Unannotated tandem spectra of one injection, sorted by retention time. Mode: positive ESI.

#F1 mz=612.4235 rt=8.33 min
strong (>30%): 612.4240
medium (5-30%): 317.1783 337.1118 609.3548 609.4210
weak (<5%): 117.0942 180.9917

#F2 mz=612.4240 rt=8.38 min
strong (>30%): 612.4257
weak (<5%): 117.0919 175.1382 180.9914 244.1744 269.1418 277.2200 297.2619 315.0974 337.1042 371.2442 389.1714 447.3087 563.3946 609.2945 609.3394 609.4177 609.9180 610.3339 610.4254

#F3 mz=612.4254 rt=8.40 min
strong (>30%): 612.4251
weak (<5%): 157.1062 175.1370 180.9941 259.0424 269.1412 315.1028 317.1764 331.0941 331.2244 337.1037 389.2568 409.1302 447.2962 609.3525 609.4128 609.9209 610.3521 610.4158

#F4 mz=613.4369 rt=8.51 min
strong (>30%): 613.4374
medium (5-30%): 611.4176 611.9146
weak (<5%): 310.2965 311.2879 317.1773 337.1107 338.1103 427.3671 610.3427

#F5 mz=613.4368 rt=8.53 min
strong (>30%): 613.4380
medium (5-30%): 611.4186 611.9174
weak (<5%): 317.1732 337.1198 610.3557 611.3526

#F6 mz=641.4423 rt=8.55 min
strong (>30%): 641.4467
medium (5-30%): 325.2044 337.1118
weak (<5%): 117.0920 133.0878 175.1299 227.1352 338.1162 563.3708 638.4395 639.4211

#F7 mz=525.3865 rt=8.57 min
strong (>30%): 525.3823
medium (5-30%): 522.5952 523.3672
weak (<5%): 211.0969 313.2726 339.2922

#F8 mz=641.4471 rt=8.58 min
strong (>30%): 641.4454
medium (5-30%): 325.2042 337.1115
weak (<5%): 117.0929 133.0840 313.2022 338.1104 389.2538 563.3842 621.4326 638.4448 639.4386

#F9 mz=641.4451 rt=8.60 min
strong (>30%): 641.4450
weak (<5%): 117.0971 175.1361 186.1287 313.2039 325.2029 331.2129 337.1059 389.2569 447.2974 505.3392 621.4237 638.4316 639.4148 639.4680 639.9227

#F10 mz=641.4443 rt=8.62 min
strong (>30%): 641.4436
weak (<5%): 117.0934 157.1036 157.1232 175.1373 233.1795 255.1611 313.2003 325.2029 337.1085 338.1152 389.2520 447.3023 505.3502 563.3773 564.3824 621.3903 638.4341 638.9442 639.3904 639.4509

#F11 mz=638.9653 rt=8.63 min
strong (>30%): 117.0926 157.1275 175.1343 186.1277 233.1771 325.2035 337.1070 389.2545 447.3021 505.3393 563.3904 637.4312
medium (5-30%): 291.2256 313.2012 338.1122 448.3031 621.4230 635.4498 636.4102 637.3779

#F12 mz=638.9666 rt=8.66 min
strong (>30%): 117.0922 175.1370 186.1262 233.1768 325.2019 337.1122 338.1135 365.1417 447.2993 505.3399 635.4238 637.4210
medium (5-30%): 157.1230

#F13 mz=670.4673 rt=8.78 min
strong (>30%): 670.4666
weak (<5%): 117.0922 175.1354 186.1236 233.1791 337.1154 365.1399 389.2604 447.3022 563.3845 621.4303 667.5276 668.4896

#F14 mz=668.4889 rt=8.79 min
strong (>30%): 117.0935 175.1358 186.1265 233.1781 337.1103 338.1160 365.1437 389.2497 447.2995 505.3433 563.3788 621.4212 665.4332 666.5012
medium (5-30%): 157.1052 331.2127 448.3051

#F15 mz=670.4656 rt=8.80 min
strong (>30%): 670.4654
weak (<5%): 99.0802 117.0912 157.1046 157.1220 175.1385 186.1293 233.1778 255.1615 313.1980 331.2098 337.1125 338.1076 365.1446 389.2574 447.2976 505.3331 563.3865 621.4261 667.4022 667.5116 668.5120

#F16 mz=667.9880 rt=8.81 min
strong (>30%): 117.0922 175.1345 186.1280 233.1800 313.1994 337.1093 389.2542 447.2982 505.3353 563.3845 621.4240 665.4722
medium (5-30%): 99.0782 118.0938 215.1487 325.2044 331.2141 407.2140 445.2791 487.3303 664.4844 666.4566

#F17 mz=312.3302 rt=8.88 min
strong (>30%): 149.0612 312.3298
medium (5-30%): 88.0764 105.0350
weak (<5%): 95.0514 150.0641 310.3138

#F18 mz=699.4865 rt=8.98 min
strong (>30%): 699.4876
weak (<5%): 117.0905 157.1049 186.1266 233.1799 337.1096 371.2450 389.2587 447.3001 448.2955 505.3440 563.3967 621.4184 679.4650

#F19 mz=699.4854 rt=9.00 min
strong (>30%): 699.4869
weak (<5%): 81.0312 117.0922 157.1064 157.1230 175.1365 186.1282 215.1464 233.1775 255.1588 313.2037 337.1138 389.2542 401.2385 447.2958 448.3057 487.3244 505.3373 506.3465 563.3824 564.3812 621.4284 679.4718 697.4749

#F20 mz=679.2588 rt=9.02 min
strong (>30%): 337.1086 365.1403
medium (5-30%): 338.1130 366.1439
weak (<5%): 99.0805 117.0914 175.1354 367.1471

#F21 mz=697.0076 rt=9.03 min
strong (>30%): 117.0918 175.1340 186.1268 233.1779 389.2564 447.2995 505.3451 563.3848 564.3896 621.4186 679.4770 693.4649 694.4722
medium (5-30%): 99.0796 118.0950 157.1039 157.1254 255.1590 311.3022 313.2084 331.2117 337.1092 365.1358 387.2376 448.3074 503.3252 506.3433 622.4242

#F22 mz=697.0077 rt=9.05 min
strong (>30%): 115.0773 117.0919 157.1243 175.1344 186.1270 233.1787 331.2128 337.1082 389.2558 429.2919 447.2987 505.3383 563.3777 564.3918 621.4227 679.4679 693.4626 694.4777
medium (5-30%): 87.0430 99.0836 157.1054 176.1359 215.1465 313.1977 365.1431 445.2948 448.3002 695.4875

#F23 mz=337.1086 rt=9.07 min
strong (>30%): 337.1089
medium (5-30%): 298.3148
weak (<5%): 256.2670 299.3208 326.9140 335.1929

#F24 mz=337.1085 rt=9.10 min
strong (>30%): 337.1085
medium (5-30%): 298.3123
weak (<5%): 335.1873

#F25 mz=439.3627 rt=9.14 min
strong (>30%): 439.3631
medium (5-30%): 163.1505 199.1477 287.2411

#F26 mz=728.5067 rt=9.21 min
strong (>30%): 728.5074
weak (<5%): 81.0326 99.0814 115.0767 117.0920 157.1043 157.1203 175.1337 186.1260 215.1467 233.1764 244.1654 313.2025 331.2134 337.1053 389.2555 445.2863 447.2975 448.3027 505.3379 506.3434 563.3802 619.4105 621.4205 622.4231 679.4647 724.9855 725.5100

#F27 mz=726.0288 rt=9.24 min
strong (>30%): 99.0811 117.0917 157.1054 175.1362 215.1472 233.1761 331.2102 337.1098 389.2538 447.2951 505.3402 563.3821 621.4210 679.4666 723.3977
medium (5-30%): 115.0750 186.1252 255.1574 313.1985 390.2635 448.3030 506.3476 561.3752 564.3875 622.4328 680.4656 724.4069 724.4760

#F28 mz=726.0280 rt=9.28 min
strong (>30%): 115.0774 117.0929 157.1053 175.1347 186.1267 233.1781 313.2011 337.1082 389.2537 447.2960 505.3410 563.3840 621.4205 679.4770
medium (5-30%): 87.0453 99.0806 177.1190 185.1187 255.1582 331.2175 338.1158 371.2486 390.2600 445.2820 448.3022 503.3327 564.3933 724.4751

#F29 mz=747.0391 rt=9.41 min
strong (>30%): 117.0920 157.1240 175.1347 233.1755 389.2530 447.2991 505.3411 563.3833 621.4243 679.4636 737.5068
medium (5-30%): 87.0448 99.0811 115.0765 157.1060 186.1261 215.1512 313.2044 331.2101 337.1045 371.2434 390.2597 448.3040 503.3244 506.3444 564.3860 622.4290 680.4756

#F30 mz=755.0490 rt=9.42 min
strong (>30%): 117.0911 157.1057 157.1204 175.1340 186.1259 215.1479 389.2536 447.2959 505.3364 563.3804 621.4332 679.4697
medium (5-30%): 87.0444 99.0811 115.0753 233.1762 244.1665 313.2003 331.2153 337.1086 448.2992 503.3242 506.3471 564.3855 622.4264 680.4688 737.5062 738.5115

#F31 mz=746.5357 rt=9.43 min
strong (>30%): 115.0759 117.0921 157.1062 157.1232 175.1343 186.1255 233.1769 331.2125 389.2552 447.2989 505.3392 563.3834 621.4237 679.4706 737.5092
medium (5-30%): 99.0824 108.0877 313.2020 337.1070 371.2429 390.2603 445.2813 448.2994 506.3378 564.3849 622.4251 680.4688 738.5128

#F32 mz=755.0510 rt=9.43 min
strong (>30%): 99.0796 117.0919 157.1049 175.1347 186.1259 215.1494 233.1758 313.2026 389.2545 447.2962 505.3405 506.3433 563.3802 621.4250 679.4650
medium (5-30%): 81.0331 157.1233 331.2136 337.1032 371.2397 390.2588 448.3000 561.3690 564.3812 622.4283 680.4709 737.5053 738.5202

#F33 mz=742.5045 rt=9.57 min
strong (>30%): 742.5045
medium (5-30%): 337.1092
weak (<5%): 87.0431 115.0740 338.1178 505.3521 563.3844 680.4584 719.4926 720.0048 737.5057

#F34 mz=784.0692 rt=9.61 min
strong (>30%): 115.0753 117.0914 157.1232 175.1350 186.1252 233.1770 337.1083 389.2567 447.2960 505.3378 563.3834 621.4230 679.4680
medium (5-30%): 87.0448 99.0805 157.1025 215.1477 291.2179 313.1994 331.2099 371.2431 448.2935 503.3183 506.3393 564.3874 622.4188 737.5024 738.5197

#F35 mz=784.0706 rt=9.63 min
strong (>30%): 99.0803 117.0925 157.1071 175.1352 186.1260 215.1472 233.1778 313.2032 331.2111 337.1082 389.2554 447.2981 448.3012 505.3370 563.3818 621.4244 622.4294 679.4663 737.5065
medium (5-30%): 87.0463 244.1680 291.2186 371.2455 506.3416 545.3728 564.3822 680.4713 738.5053

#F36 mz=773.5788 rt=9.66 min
strong (>30%): 115.0772 117.0919 157.1226 175.1344 186.1238 233.1765 331.2139 389.2537 447.2952 505.3388 563.3808 621.4224 679.4647 737.5117
medium (5-30%): 99.0818 108.0868 215.1456 313.2002 371.2439 387.2364 445.2850 448.3000 506.3427 561.3672 564.3827 622.4251 680.4654 738.5142

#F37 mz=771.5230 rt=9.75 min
strong (>30%): 771.5231
medium (5-30%): 87.0451 115.0758 117.0918 157.1271 337.1075 338.1117 365.1371 621.4307 679.4695
weak (<5%): 175.1319 200.1243 229.1422 417.2500 505.3490 563.3765 680.4769

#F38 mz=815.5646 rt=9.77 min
strong (>30%): 815.5706
medium (5-30%): 447.2935
weak (<5%): 117.0923 157.1045 157.1239 175.1360 186.1281 215.1457 233.1775 337.1072 338.1096 365.1429 389.2513 448.3027 505.3371 506.3465 563.3765 621.4235 622.4233 679.4559 680.4724 737.5054 795.5498

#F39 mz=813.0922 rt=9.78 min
strong (>30%): 115.0757 117.0915 157.1046 175.1328 186.1242 215.1473 233.1771 337.1096 389.2511 447.2953 505.3373 563.3820 564.3830 621.4241 622.4272 679.4666 680.4623 737.5030
medium (5-30%): 99.0806 157.1238 291.2166 365.1391 371.2446 390.2572 506.3398 738.5015 795.5379 796.5377

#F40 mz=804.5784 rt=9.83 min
strong (>30%): 117.0911 157.1053 157.1240 175.1337 186.1259 233.1751 313.2014 389.2531 447.2970 505.3391 563.3781 621.4238 679.4626 737.5078 802.8953
medium (5-30%): 99.0806 115.0758 291.2207 331.2138 390.2568 448.2969 503.3232 506.3461 564.3807 619.4113 622.4302 680.4662 738.5093

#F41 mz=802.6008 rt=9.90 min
strong (>30%): 115.0763 117.0924 175.1346 186.1268 389.2575 447.2957 505.3406 563.3790 621.4190 679.4641 800.5443 801.0435
medium (5-30%): 99.0807 157.1059 157.1217 233.1759 313.2001 331.2122 390.2624 445.2864 448.3074 503.3222 561.3734 564.3825 622.4262 737.5000 795.5524 796.5604

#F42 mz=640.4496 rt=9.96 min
strong (>30%): 640.4496
medium (5-30%): 337.1011 338.0977 365.1404

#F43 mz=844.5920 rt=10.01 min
strong (>30%): 844.5909
medium (5-30%): 117.0925 186.1252 505.3347 621.4198
weak (<5%): 99.0822 157.1045 175.1336 215.1675 233.1740 244.1674 273.1908 313.2049 331.2109 337.1099 389.2521 390.2563 447.2954 448.3012 563.3843 564.3842 622.4248 679.4689 680.4655 737.5034 738.5175 795.5515 796.5463

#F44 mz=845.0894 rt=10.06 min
strong (>30%): 845.0909
medium (5-30%): 447.2979 505.3399 563.3807 843.5843
weak (<5%): 99.0810 117.0921 157.1047 157.1227 175.1345 186.1259 215.1435 233.1758 244.1664 313.2024 337.1071 389.2521 390.2578 448.3001 506.3408 561.3722 564.3848 621.4203 622.4274 679.4648 737.5059 738.5080 795.5486

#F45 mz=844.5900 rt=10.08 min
strong (>30%): 844.5892
medium (5-30%): 621.4203 679.4689
weak (<5%): 99.0824 117.0915 157.1215 175.1360 186.1239 215.1471 233.1774 244.1661 313.1992 331.2291 337.1013 371.2455 389.2568 390.2583 447.2973 505.3374 506.3445 561.3604 563.3843 564.3824 622.4349 680.4816 737.5040 738.5040 795.5505

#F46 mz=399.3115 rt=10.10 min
strong (>30%): 399.3116
medium (5-30%): 115.9653 117.9604 133.9744
weak (<5%): 379.3106

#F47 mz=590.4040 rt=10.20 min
strong (>30%): 590.4051
medium (5-30%): 203.0946 232.1234 337.1127
weak (<5%): 307.1080 447.3029 563.3812

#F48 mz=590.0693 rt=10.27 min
strong (>30%): 590.0697
medium (5-30%): 174.0728
weak (<5%): 99.0817 117.0915 155.0797 175.1339 203.0940 204.0895 232.1147 247.0504 249.0617 261.1341 307.1035 313.2002 348.1953 365.1421 389.2526 409.2738 438.2882 438.7888 447.2934 448.2979 467.3128 481.2375 496.3314 505.3378 563.3807 564.3840

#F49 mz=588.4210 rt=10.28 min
strong (>30%): 117.0908 155.0794 174.0752 183.0820 232.1127 249.0641 261.1368 313.1943 331.2083 351.2305 389.2508 409.2619 409.7766 447.2940 505.3371 525.3502 558.0129 563.3748 586.0496
medium (5-30%): 175.1355 203.0907 365.1534 379.2450 380.2553 438.2912 467.3122 506.3376 554.3990

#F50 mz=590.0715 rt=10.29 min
strong (>30%): 590.0708
medium (5-30%): 203.0959
weak (<5%): 117.0940 155.0807 174.0723 175.0689 175.1372 191.0242 207.0155 209.0320 232.1150 233.1182 247.0484 249.0644 261.1384 262.1308 290.1589 307.1045 347.1311 365.1383 389.2545 409.2676 438.2885 447.2944 505.3377 563.3810 564.3795 588.4001

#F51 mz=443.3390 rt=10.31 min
strong (>30%): 443.3370
medium (5-30%): 315.0927 389.1719 441.3225
weak (<5%): 179.0650 259.0343 316.1043

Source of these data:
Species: Homo sapiens
MS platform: maXis
Study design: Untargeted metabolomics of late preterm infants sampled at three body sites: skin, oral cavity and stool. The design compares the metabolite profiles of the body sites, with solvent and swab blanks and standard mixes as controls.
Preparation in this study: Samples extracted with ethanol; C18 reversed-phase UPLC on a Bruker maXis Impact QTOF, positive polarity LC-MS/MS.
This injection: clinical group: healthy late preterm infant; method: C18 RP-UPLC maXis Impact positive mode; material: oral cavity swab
